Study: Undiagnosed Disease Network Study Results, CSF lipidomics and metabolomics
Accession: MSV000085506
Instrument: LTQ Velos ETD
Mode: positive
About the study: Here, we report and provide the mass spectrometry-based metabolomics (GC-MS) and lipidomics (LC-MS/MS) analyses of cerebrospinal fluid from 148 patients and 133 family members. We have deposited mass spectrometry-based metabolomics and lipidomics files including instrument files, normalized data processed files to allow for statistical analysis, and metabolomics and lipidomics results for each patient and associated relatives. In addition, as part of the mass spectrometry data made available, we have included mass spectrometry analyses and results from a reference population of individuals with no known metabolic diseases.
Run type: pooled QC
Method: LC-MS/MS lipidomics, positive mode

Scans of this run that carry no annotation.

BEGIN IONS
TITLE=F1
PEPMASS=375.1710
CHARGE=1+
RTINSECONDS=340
263.0466 445
319.1090 999
375.1720 634
END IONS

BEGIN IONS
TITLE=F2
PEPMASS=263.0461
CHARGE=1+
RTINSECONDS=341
81.1046 31
95.0200 21
104.9973 26
109.0326 90
121.0405 114
122.9427 85
130.1223 30
137.1450 29
141.0394 54
149.0990 45
151.1274 26
159.0478 20
161.1268 51
163.1102 33
165.0135 120
179.0917 25
184.9681 28
203.0774 60
205.2116 27
207.2544 39
216.9823 28
221.1092 21
244.1050 22
245.1660 999
246.0563 23
END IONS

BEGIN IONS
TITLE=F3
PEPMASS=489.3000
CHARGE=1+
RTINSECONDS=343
319.1097 45
320.1120 148
321.1146 151
375.1713 91
376.1749 580
377.1779 999
391.7952 97
409.8043 48
432.2369 41
433.2401 160
END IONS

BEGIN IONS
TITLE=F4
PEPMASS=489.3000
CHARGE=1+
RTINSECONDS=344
376.1151 80
377.1135 125
431.2631 35
432.2235 324
433.1567 999
END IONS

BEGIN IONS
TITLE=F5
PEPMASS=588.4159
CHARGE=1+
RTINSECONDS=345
194.9942 92
226.9614 86
308.3790 113
349.9973 122
351.8193 140
368.8291 130
372.0960 86
452.7570 148
458.1992 135
475.1428 125
487.4155 194
489.9257 261
502.9686 270
518.1727 108
525.0974 191
528.1503 240
529.0959 212
530.0873 115
531.2682 93
532.1163 97
541.0089 97
547.3922 192
552.9117 266
557.3889 97
570.3210 999
571.3676 561
579.5355 194
580.2839 93
END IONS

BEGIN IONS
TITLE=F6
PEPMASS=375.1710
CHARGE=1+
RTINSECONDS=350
263.0468 437
319.1092 999
375.1721 635
END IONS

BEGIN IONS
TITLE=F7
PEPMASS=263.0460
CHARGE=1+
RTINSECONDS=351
97.0637 34
109.0513 57
112.9191 26
123.0649 50
134.8983 117
137.1230 77
148.0356 29
149.1041 37
151.0730 20
163.1349 21
165.1159 138
175.1616 35
179.1631 128
183.0473 62
185.0208 24
187.2203 68
191.0316 38
203.1242 71
217.2098 80
221.0096 97
221.7844 28
231.2663 75
245.1798 999
END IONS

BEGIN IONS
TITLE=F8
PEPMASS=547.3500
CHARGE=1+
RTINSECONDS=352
284.7626 21
371.2805 23
411.2320 26
475.0688 76
475.6924 42
476.4182 22
487.2107 575
488.2937 54
511.3926 20
512.3366 38
529.1809 144
530.2717 264
538.3713 999
539.1704 28
END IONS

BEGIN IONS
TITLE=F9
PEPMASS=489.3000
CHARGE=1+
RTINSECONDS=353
319.1082 56
320.1127 149
321.1154 130
375.1700 113
376.1752 623
377.1780 999
391.7951 52
409.8040 25
432.2384 42
433.2404 217
END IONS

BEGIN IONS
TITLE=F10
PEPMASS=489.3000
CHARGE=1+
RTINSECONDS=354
376.1337 78
377.0919 129
431.5026 57
432.2242 310
433.1483 999
END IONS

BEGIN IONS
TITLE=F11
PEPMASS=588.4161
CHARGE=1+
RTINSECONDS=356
122.8553 183
311.2640 197
385.3910 138
388.3101 227
395.3742 171
402.3278 249
474.3040 147
487.2379 881
514.4516 181
525.3237 509
526.2147 234
527.2855 316
528.2123 560
529.2862 838
532.2551 202
533.2731 145
535.1946 164
542.5766 176
544.3568 196
545.4293 207
547.1186 374
552.2996 152
556.9306 159
565.3873 222
569.5467 309
570.4034 999
571.6359 672
579.4318 650
END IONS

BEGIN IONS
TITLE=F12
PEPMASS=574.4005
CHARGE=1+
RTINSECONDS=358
319.1943 20
401.2092 56
431.0165 47
432.3741 75
444.3124 36
487.1331 999
487.7459 35
488.3544 674
551.1481 147
556.3168 83
557.3605 214
END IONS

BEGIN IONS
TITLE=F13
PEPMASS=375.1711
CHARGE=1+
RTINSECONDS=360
263.0467 437
319.1092 999
375.1721 631
END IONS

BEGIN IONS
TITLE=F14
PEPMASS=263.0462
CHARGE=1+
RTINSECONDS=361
101.1064 45
123.0140 97
138.9604 86
149.0051 95
157.0019 68
161.1359 111
163.9326 175
175.2096 35
177.0594 34
183.1482 138
201.1640 57
203.2328 235
217.1853 108
221.0862 61
223.1803 78
244.0998 140
245.2895 999
END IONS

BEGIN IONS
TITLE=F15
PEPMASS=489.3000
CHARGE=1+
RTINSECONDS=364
121.0647 33
133.0858 86
134.0882 34
165.0908 40
166.0947 36
177.1130 24
209.1176 20
234.1935 25
277.2171 34
278.2187 54
319.1096 46
320.1117 120
321.1159 126
359.2090 27
360.2094 77
375.1701 98
376.1751 605
377.1776 999
432.2376 51
433.2407 236
472.3329 21
END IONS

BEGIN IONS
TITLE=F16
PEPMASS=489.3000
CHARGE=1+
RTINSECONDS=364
376.0984 71
377.0897 127
431.4018 42
432.2052 331
433.1514 999
471.1753 23
472.2369 325
END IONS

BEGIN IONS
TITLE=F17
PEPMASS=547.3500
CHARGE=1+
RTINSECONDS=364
132.9582 41
224.0376 28
264.2009 37
284.8021 33
306.0560 35
309.3490 35
332.1137 36
341.2693 33
369.0996 36
384.0886 34
427.2867 43
432.1749 33
443.3203 32
455.3526 32
462.2728 28
463.1603 47
473.1952 32
487.1577 999
488.2829 156
489.3079 32
492.2107 37
503.3704 37
504.1887 39
511.2897 69
512.0909 56
529.1063 181
530.2394 382
538.3760 292
END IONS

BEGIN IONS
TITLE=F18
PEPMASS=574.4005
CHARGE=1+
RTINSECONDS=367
174.0646 178
208.1618 155
219.0945 193
234.9752 112
253.1494 343
320.0006 167
333.1240 167
381.4379 199
383.1962 154
398.9320 225
416.7962 159
432.0706 171
438.1760 162
455.1861 264
481.2555 339
488.3907 920
489.1718 226
495.1042 219
507.2963 278
514.3710 211
515.2837 232
528.4298 156
530.1791 214
539.0915 397
541.2579 159
555.4554 179
556.3050 612
557.2563 999
END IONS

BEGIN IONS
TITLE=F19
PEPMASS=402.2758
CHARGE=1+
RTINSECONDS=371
88.0650 999
94.0800 110
164.8828 108
182.9320 147
195.1571 209
274.0229 173
280.3307 158
283.2731 119
302.3600 168
309.2888 99
317.0063 255
328.3483 255
332.0789 102
341.1252 110
342.2594 316
343.1351 105
345.1998 238
346.1013 133
349.7119 166
359.1865 100
367.3926 313
373.2994 187
382.8522 139
384.3245 958
385.2247 712
386.0852 133
393.2384 167
394.4004 254
END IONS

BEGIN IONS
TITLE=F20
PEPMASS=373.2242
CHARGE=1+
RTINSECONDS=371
160.0758 900
214.8262 725
254.2456 999
271.3253 838
338.2519 624
338.8849 614
354.9823 601
END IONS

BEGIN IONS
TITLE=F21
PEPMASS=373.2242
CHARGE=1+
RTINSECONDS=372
164.8986 190
183.1168 124
191.1864 153
205.2192 141
207.2023 124
208.0545 124
213.0182 115
237.1599 250
250.1323 123
253.2875 322
263.0652 203
270.2147 497
273.1833 143
289.2934 146
296.1502 211
296.9962 98
312.1636 112
313.0968 389
315.2136 109
317.0173 158
329.3042 109
331.2394 194
337.2347 157
340.2063 172
345.2492 288
355.2865 870
356.1808 449
357.0745 999
END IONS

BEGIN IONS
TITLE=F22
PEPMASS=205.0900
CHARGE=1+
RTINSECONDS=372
98.9433 80
101.0762 96
178.9572 118
205.0867 999
END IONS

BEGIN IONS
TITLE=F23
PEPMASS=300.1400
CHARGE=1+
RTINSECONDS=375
96.9624 61
98.0718 61
106.0330 26
137.1412 39
151.1081 53
162.0943 68
165.0415 25
168.0003 42
170.2078 27
173.1699 41
182.2182 28
193.1036 45
198.0986 23
200.1652 84
215.1061 25
217.2753 39
221.0186 65
227.1330 87
230.7349 36
239.2758 90
255.2898 42
258.1451 67
258.9823 44
264.1494 229
265.1416 44
271.0483 46
282.3306 999
283.2336 715
END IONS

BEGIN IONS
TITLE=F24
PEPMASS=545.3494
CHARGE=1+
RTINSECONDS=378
205.0827 150
224.9664 93
288.9377 82
315.1415 104
346.3770 124
351.0610 77
385.3055 97
408.9300 96
412.6829 77
443.3369 91
444.3646 152
451.3187 182
452.3420 86
460.0753 260
462.9915 77
484.4693 81
485.2443 999
486.9008 573
489.1983 475
496.8672 85
501.1144 256
509.4288 93
513.0266 104
515.4509 81
526.7855 91
527.4242 312
528.3844 92
534.2781 96
END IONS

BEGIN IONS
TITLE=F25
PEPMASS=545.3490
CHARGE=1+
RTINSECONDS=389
124.8904 24
184.0630 999
185.0422 226
485.1635 43
487.3458 21
526.3238 88
527.3240 911
545.3503 54
END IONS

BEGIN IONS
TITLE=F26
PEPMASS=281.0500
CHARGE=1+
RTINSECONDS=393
95.1026 35
111.1008 69
123.1116 64
125.0653 45
127.0476 102
137.1831 55
149.1495 31
150.0425 103
150.9675 141
153.1273 47
164.1021 49
165.1531 124
175.2165 158
179.1462 43
180.1227 95
183.1658 141
193.0995 308
197.0991 30
206.0756 461
207.0099 404
207.7578 24
223.2039 233
243.7990 25
245.2210 493
246.1960 59
249.2051 43
263.3051 999
267.3264 156
END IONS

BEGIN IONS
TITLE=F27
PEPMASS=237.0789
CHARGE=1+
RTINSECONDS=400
104.0713 641
105.1451 91
109.1391 30
111.1469 22
112.0675 23
121.0245 34
123.0912 38
135.0418 69
137.0158 42
151.0516 42
153.1010 26
159.0168 89
160.8033 50
163.1996 57
171.1583 115
177.0599 192
179.0440 220
191.1510 184
193.1653 84
195.1032 74
201.2082 62
208.1626 41
209.2005 108
218.1327 125
219.1669 999
220.1298 57
END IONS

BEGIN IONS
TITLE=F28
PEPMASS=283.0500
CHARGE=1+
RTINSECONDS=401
89.0914 244
111.1051 90
113.0192 156
121.0635 234
123.0714 98
133.0541 151
134.9101 92
142.9499 162
155.1087 81
171.1271 72
177.1823 427
198.1627 97
205.2132 319
207.2392 108
208.0135 57
209.2339 152
221.1501 90
223.1051 122
225.0795 62
227.0944 260
233.2165 142
238.9784 68
247.1920 653
251.2290 346
255.1046 143
265.2632 999
266.9255 427
268.9954 73
END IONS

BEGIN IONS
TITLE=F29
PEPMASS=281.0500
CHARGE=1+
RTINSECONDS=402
81.0607 21
123.0810 62
135.1414 49
137.0685 30
149.0036 119
150.0927 135
155.1873 39
161.0193 27
167.0779 34
180.1705 41
185.1079 22
187.0425 100
189.1397 26
193.2124 39
205.9794 215
207.1080 496
211.1171 134
218.9333 50
221.0636 86
245.2510 93
249.1642 81
263.0866 999
263.9967 81
265.9784 74
267.1165 38
268.9601 52
END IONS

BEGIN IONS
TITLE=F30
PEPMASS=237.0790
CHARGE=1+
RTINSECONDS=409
104.0695 261
105.0773 46
123.1673 34
153.0627 68
173.1734 64
177.1234 72
179.1468 55
180.1150 22
181.1695 25
191.1323 98
193.2139 23
209.1923 138
219.1149 999
219.7954 64
END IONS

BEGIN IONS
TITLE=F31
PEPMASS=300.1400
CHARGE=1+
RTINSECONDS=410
106.0226 131
111.0566 194
127.8602 93
138.9822 54
156.8220 136
159.0834 115
181.9130 61
183.1239 71
194.1534 67
200.1176 68
208.1109 88
210.1670 76
212.1985 88
217.0808 75
222.2231 55
225.0814 105
226.1796 51
228.2868 61
230.0916 156
237.1570 83
240.1360 292
245.1225 77
254.2534 617
265.1140 83
272.9731 113
282.1666 999
283.2377 835
283.8871 146
END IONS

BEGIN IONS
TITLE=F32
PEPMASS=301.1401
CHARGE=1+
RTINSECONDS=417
108.9715 57
159.1156 25
171.1753 22
212.9559 22
218.8386 34
227.1144 20
231.2290 21
240.2094 999
241.2159 47
245.1045 31
255.1541 107
262.3015 21
265.3130 21
283.2069 154
284.1677 49
END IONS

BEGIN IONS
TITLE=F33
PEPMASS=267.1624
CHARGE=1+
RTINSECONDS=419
97.0872 49
109.0434 110
111.0707 66
123.0519 244
125.0042 79
129.0600 92
136.9891 65
151.1394 58
163.1224 67
164.9855 77
168.9862 408
176.0735 134
177.1749 72
179.1660 67
191.1369 81
192.9978 122
203.0707 79
207.1184 114
209.1007 157
211.1601 199
221.1968 75
225.1387 57
231.1404 212
235.2664 84
239.1443 54
248.1389 103
249.2185 999
250.2095 59
END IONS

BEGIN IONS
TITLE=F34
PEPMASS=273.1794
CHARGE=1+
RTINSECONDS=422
122.9707 39
124.0699 45
125.0273 66
133.0421 81
135.0761 151
145.0502 76
147.1532 54
150.0654 61
152.9227 50
163.1189 146
171.1728 72
173.1470 140
183.1093 72
186.9987 40
189.1975 38
190.9734 72
196.8415 42
199.2009 169
203.1374 46
213.1777 123
214.1267 69
215.2165 146
217.1451 164
227.1300 61
231.2193 155
245.1623 154
255.2114 999
256.1363 202
END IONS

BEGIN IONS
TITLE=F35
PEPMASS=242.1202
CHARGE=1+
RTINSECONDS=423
81.0658 52
97.0156 51
109.0809 44
122.9723 84
138.0931 106
142.0328 101
149.0828 46
153.9026 65
166.2166 44
168.0742 63
172.1167 63
178.0770 79
180.1768 112
182.0670 797
185.1754 79
186.1017 75
196.0891 198
197.1241 62
200.1189 370
200.9756 73
206.1985 220
207.1556 67
209.0966 96
210.2206 171
214.1407 48
224.0583 999
225.2089 657
228.2444 40
END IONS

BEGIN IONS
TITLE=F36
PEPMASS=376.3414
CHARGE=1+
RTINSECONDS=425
123.0256 127
134.9940 83
156.0281 799
157.0177 128
171.0421 83
195.1181 92
207.9276 513
211.1827 86
240.1589 243
260.9744 235
268.2991 122
278.9725 241
288.1159 101
289.1709 160
317.1467 147
318.2408 178
319.1794 110
320.1005 402
321.0802 174
330.1614 121
332.1706 188
341.1787 301
345.1501 88
346.2032 106
348.2432 94
358.1055 999
359.2077 821
360.1312 104
END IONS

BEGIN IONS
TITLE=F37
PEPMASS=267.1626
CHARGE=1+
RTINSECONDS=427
97.0672 103
109.0680 106
111.0906 79
123.0679 257
129.0308 67
137.0436 101
138.9297 73
145.0739 46
149.0392 52
153.1279 58
157.1656 59
162.9538 86
165.1632 49
168.9928 229
176.0192 106
177.0056 88
179.0415 92
192.9807 54
203.1588 57
207.2077 156
209.0984 237
211.1890 109
221.1413 93
231.1606 143
235.1490 50
239.1781 42
249.1044 999
250.0418 91
END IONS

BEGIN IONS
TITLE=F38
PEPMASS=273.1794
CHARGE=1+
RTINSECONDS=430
109.1022 44
123.1003 41
124.9255 44
135.0862 125
137.1670 44
147.0357 127
159.1081 92
167.0996 153
169.1485 44
177.1588 87
181.1426 44
191.1425 72
197.2078 32
199.1492 52
201.0716 47
211.2202 70
212.0848 64
215.1866 54
217.0863 125
227.1009 169
228.9550 116
231.1384 255
232.2318 37
237.2762 51
244.1916 132
254.2362 56
255.1608 999
256.2388 159
END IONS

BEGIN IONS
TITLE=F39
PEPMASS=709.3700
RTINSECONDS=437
175.0598 128
225.0773 238
243.1298 123
299.2078 147
358.2300 128
379.1041 130
393.1307 141
409.1381 183
411.1901 490
431.1909 148
449.2605 236
467.1321 935
485.2032 661
560.3733 225
611.2747 235
624.0751 332
625.1401 220
646.0254 235
649.2152 284
650.4309 170
651.3922 323
653.2957 285
665.3466 179
666.3224 703
673.2145 184
691.2625 999
692.3110 400
700.0489 182
END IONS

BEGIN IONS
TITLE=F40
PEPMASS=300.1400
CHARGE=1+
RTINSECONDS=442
66.9449 69
99.0851 50
106.1076 43
107.9546 43
112.1009 36
135.0872 94
144.8268 43
165.1461 194
167.1159 88
182.1544 56
184.2299 83
185.0709 142
197.9569 86
198.8490 41
224.0422 275
234.2812 26
240.1286 421
241.2009 121
241.9924 150
255.2090 198
257.2513 159
258.1169 156
263.2399 60
273.1437 128
282.1581 688
283.2928 999
291.3488 244
END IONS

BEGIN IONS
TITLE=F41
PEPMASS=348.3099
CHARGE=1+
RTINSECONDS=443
102.0219 32
108.9893 47
118.0286 698
119.1481 31
143.9764 137
162.1236 738
162.9273 81
177.2202 48
225.1674 38
230.1539 91
240.1971 34
253.1101 31
261.0276 32
263.1059 41
271.1470 38
286.2021 41
288.1640 34
290.2147 40
291.2642 37
304.2007 31
330.1947 999
331.2194 180
END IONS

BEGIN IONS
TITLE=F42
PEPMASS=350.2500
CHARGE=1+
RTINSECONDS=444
115.1165 24
143.1090 56
144.0721 38
171.0423 999
218.1173 888
226.2002 24
332.3260 55
333.3304 69
END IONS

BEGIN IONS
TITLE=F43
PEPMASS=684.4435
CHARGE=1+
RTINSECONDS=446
184.0869 33
327.0961 36
371.0603 33
429.0652 51
569.2601 239
607.2748 106
624.3669 25
626.2861 30
627.2640 34
628.2112 87
634.3840 198
635.2844 999
635.8920 50
650.3084 864
652.2764 372
666.4277 51
667.3245 75
END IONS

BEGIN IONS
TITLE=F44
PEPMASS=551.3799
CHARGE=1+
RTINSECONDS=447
146.9817 960
346.3329 557
368.3152 54
492.3078 999
551.3811 224
END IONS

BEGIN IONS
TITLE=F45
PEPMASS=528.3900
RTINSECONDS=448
132.1463 320
146.8152 354
184.0726 999
266.8896 384
298.1451 331
307.9619 406
317.9135 313
385.3698 374
465.2758 363
477.2136 303
485.7388 317
END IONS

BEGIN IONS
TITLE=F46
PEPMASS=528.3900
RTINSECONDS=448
184.0492 445
511.3606 999
END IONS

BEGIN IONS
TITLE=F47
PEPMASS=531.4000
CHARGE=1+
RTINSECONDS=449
104.1067 31
184.0732 999
185.0768 382
186.0775 288
513.3946 30
531.4051 27
END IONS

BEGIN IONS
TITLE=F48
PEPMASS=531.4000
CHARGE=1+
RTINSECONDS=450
124.9481 22
184.0116 766
185.0172 321
186.0102 216
511.3945 41
512.4288 171
513.3820 999
END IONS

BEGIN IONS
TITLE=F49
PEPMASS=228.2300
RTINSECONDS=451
74.1006 78
83.0876 30
86.0577 53
100.1332 79
102.0376 829
107.0043 71
109.0576 45
111.0200 74
114.0116 42
116.0405 500
129.1545 44
130.0838 193
133.1273 36
135.1495 68
137.1805 29
144.0420 67
157.9719 59
168.0767 44
169.1373 64
170.1429 103
172.1211 63
175.0893 593
183.0831 31
185.9100 34
192.0125 31
193.0882 811
210.1704 327
211.1300 999
END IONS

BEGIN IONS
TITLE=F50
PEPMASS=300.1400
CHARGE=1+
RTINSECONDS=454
86.0288 23
90.1271 158
111.0396 40
114.0781 146
123.0135 157
127.0221 46
128.9662 25
159.0667 26
160.0241 38
168.0898 45
206.1879 89
224.1031 37
226.0997 246
227.1474 47
236.9421 27
238.0523 42
240.0038 140
242.7628 49
245.0956 37
254.1945 90
258.1850 38
258.9011 44
265.2768 294
268.2278 149
269.0764 69
271.6978 38
282.2887 890
283.2133 999
END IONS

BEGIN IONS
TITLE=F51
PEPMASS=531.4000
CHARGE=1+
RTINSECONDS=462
104.1068 430
105.1101 139
184.0732 999
185.0769 376
186.0776 267
348.3398 25
513.3945 134
531.4056 347
END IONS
